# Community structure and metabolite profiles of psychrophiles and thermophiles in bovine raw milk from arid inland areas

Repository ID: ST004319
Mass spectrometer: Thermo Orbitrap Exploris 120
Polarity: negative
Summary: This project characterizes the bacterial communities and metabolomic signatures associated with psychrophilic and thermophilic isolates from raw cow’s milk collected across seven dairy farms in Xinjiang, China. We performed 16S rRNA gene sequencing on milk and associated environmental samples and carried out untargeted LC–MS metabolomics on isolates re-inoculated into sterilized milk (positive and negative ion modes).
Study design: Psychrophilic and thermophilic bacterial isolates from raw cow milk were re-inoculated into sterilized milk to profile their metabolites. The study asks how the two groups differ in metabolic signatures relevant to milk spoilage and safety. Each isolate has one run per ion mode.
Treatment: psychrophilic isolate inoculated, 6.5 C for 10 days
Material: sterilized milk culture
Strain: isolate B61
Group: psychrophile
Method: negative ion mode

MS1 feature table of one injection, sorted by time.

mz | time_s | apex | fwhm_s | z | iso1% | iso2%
477.305 | 395 | 1.2e5 | 2 | - | - | -
969.205 | 395 | 9.3e4 | 5 | - | - | -
662.474 | 395 | 6.8e4 | 11 | - | - | -
903.076 | 395 | 6.5e4 | 2 | - | - | -
410.247 | 395 | 5.6e4 | 4 | - | - | -
697.386 | 395 | 5.5e4 | 3 | - | - | -
850.601 | 395 | 4.9e4 | 3 | - | - | -
171.103 | 395 | 4.8e4 | 5 | - | - | -
156.978 | 395 | 4.1e4 | 3 | - | - | -
873.460 | 395 | 4.0e4 | 2 | - | - | -
693.289 | 396 | 1.3e5 | 5 | - | - | -
307.123 | 396 | 9.6e4 | 4 | - | - | -
664.162 | 396 | 5.6e4 | 5 | - | - | -
581.014 | 396 | 4.6e4 | 3 | - | - | -
821.369 | 396 | 4.4e4 | 6 | - | - | -
778.393 | 396 | 6.9e4 | 10 | - | - | -
827.566 | 396 | 4.5e4 | 5 | - | - | -
717.528 | 396 | 4.3e4 | 3 | - | - | -
901.142 | 396 | 4.1e4 | 4 | - | - | -
395.266 | 396 | 7.1e4 | 6 | - | - | -
886.167 | 396 | 4.8e4 | 2 | - | - | -
446.247 | 396 | 4.4e4 | 2 | - | - | -
601.524 | 396 | 4.1e4 | 3 | - | - | -
490.256 | 397 | 7.4e4 | 26 | - | - | -
464.313 | 397 | 7.2e4 | 20 | - | - | -
965.087 | 397 | 6.9e4 | 1 | - | - | -
389.077 | 397 | 6.2e4 | 2 | - | - | -
509.101 | 397 | 5.0e4 | 4 | - | - | -
303.233 | 397 | 4.8e4 | 4 | - | - | -
125.929 | 397 | 4.7e4 | 3 | - | - | -
280.237 | 397 | 4.4e4 | 2 | - | - | -
471.348 | 397 | 1.9e5 | 4 | 1 | 37 | -
445.246 | 397 | 1.5e5 | 10 | - | - | -
544.281 | 397 | 7.7e4 | 22 | - | - | -
710.444 | 397 | 6.9e4 | 1 | - | - | -
616.143 | 397 | 5.4e4 | 3 | - | - | -
950.680 | 397 | 4.3e4 | 1 | - | - | -
311.296 | 397 | 4.2e4 | 2 | - | - | -
777.167 | 397 | 3.9e4 | 2 | - | - | -
764.527 | 397 | 3.8e4 | 2 | - | - | -
950.179 | 397 | 8.4e4 | 2 | - | - | -
605.338 | 397 | 7.6e4 | 2 | - | - | -
298.047 | 397 | 4.3e4 | 1 | - | - | -
763.470 | 397 | 3.8e4 | 1 | - | - | -
489.254 | 398 | 2.1e5 | 11 | - | - | -
589.124 | 398 | 1.6e5 | 46 | 1 | 48 | -
658.368 | 398 | 5.8e4 | 14 | - | - | -
529.463 | 398 | 5.7e4 | 4 | - | - | -
733.362 | 398 | 5.1e4 | 3 | - | - | -
426.200 | 398 | 4.8e4 | 1 | - | - | -
402.131 | 398 | 4.6e4 | 2 | - | - | -
475.289 | 398 | 1.2e5 | 2 | - | - | -
327.255 | 398 | 1.2e5 | 5 | - | - | -
807.595 | 398 | 6.3e4 | 3 | - | - | -
658.191 | 398 | 7.8e4 | 12 | - | - | -
663.482 | 398 | 7.6e4 | 2 | - | - | -
493.339 | 398 | 5.7e4 | 7 | - | - | -
711.133 | 398 | 5.6e4 | 7 | - | - | -
875.678 | 398 | 5.1e4 | 1 | - | - | -
123.902 | 398 | 4.5e4 | 2 | - | - | -
407.187 | 399 | 8.7e4 | 5 | - | - | -
622.192 | 399 | 5.4e4 | 3 | - | - | -
697.386 | 399 | 5.0e4 | 1 | - | - | -
528.183 | 399 | 4.9e4 | 11 | - | - | -
209.067 | 399 | 4.9e4 | 4 | - | - | -
453.114 | 399 | 4.4e4 | 4 | - | - | -
938.117 | 399 | 4.3e4 | 2 | - | - | -
701.416 | 399 | 6.8e4 | 19 | - | - | -
708.151 | 399 | 5.3e4 | 2 | - | - | -
772.456 | 399 | 9.2e4 | 6 | - | - | -
416.339 | 399 | 7.7e4 | 2 | - | - | -
508.283 | 399 | 6.6e4 | 4 | - | - | -
372.159 | 399 | 6.3e4 | 10 | - | - | -
611.162 | 399 | 5.7e4 | 11 | - | - | -
187.098 | 399 | 4.8e4 | 3 | - | - | -
234.150 | 399 | 8.7e4 | 2 | - | - | -
664.306 | 399 | 5.7e4 | 4 | - | - | -
509.171 | 399 | 5.7e4 | 9 | - | - | -
708.529 | 399 | 5.3e4 | 2 | - | - | -
683.508 | 399 | 3.8e4 | 3 | - | - | -
769.115 | 400 | 6.9e4 | 10 | - | - | -
873.459 | 400 | 5.6e4 | 2 | - | - | -
346.275 | 400 | 4.9e4 | 1 | - | - | -
156.978 | 400 | 4.5e4 | 4 | - | - | -
477.130 | 400 | 4.2e4 | 3 | - | - | -
619.119 | 400 | 9.1e4 | 1 | - | - | -
792.187 | 400 | 8.6e4 | 5 | - | - | -
461.277 | 400 | 5.9e4 | 4 | - | - | -
473.171 | 400 | 5.8e4 | 7 | - | - | -
527.318 | 400 | 5.7e4 | 3 | - | - | -
839.062 | 400 | 5.4e4 | 2 | - | - | -
697.447 | 400 | 1.6e5 | 2 | - | - | -
423.182 | 400 | 1.0e5 | 8 | - | - | -
711.379 | 400 | 1.0e5 | 4 | 1 | 54 | -
837.066 | 400 | 7.9e4 | 3 | - | - | -
950.180 | 400 | 6.2e4 | 2 | - | - | -
515.086 | 400 | 5.7e4 | 5 | - | - | -
649.315 | 400 | 5.4e4 | 5 | - | - | -
651.088 | 400 | 4.5e4 | 7 | - | - | -
337.218 | 401 | 6.9e4 | 1 | - | - | -
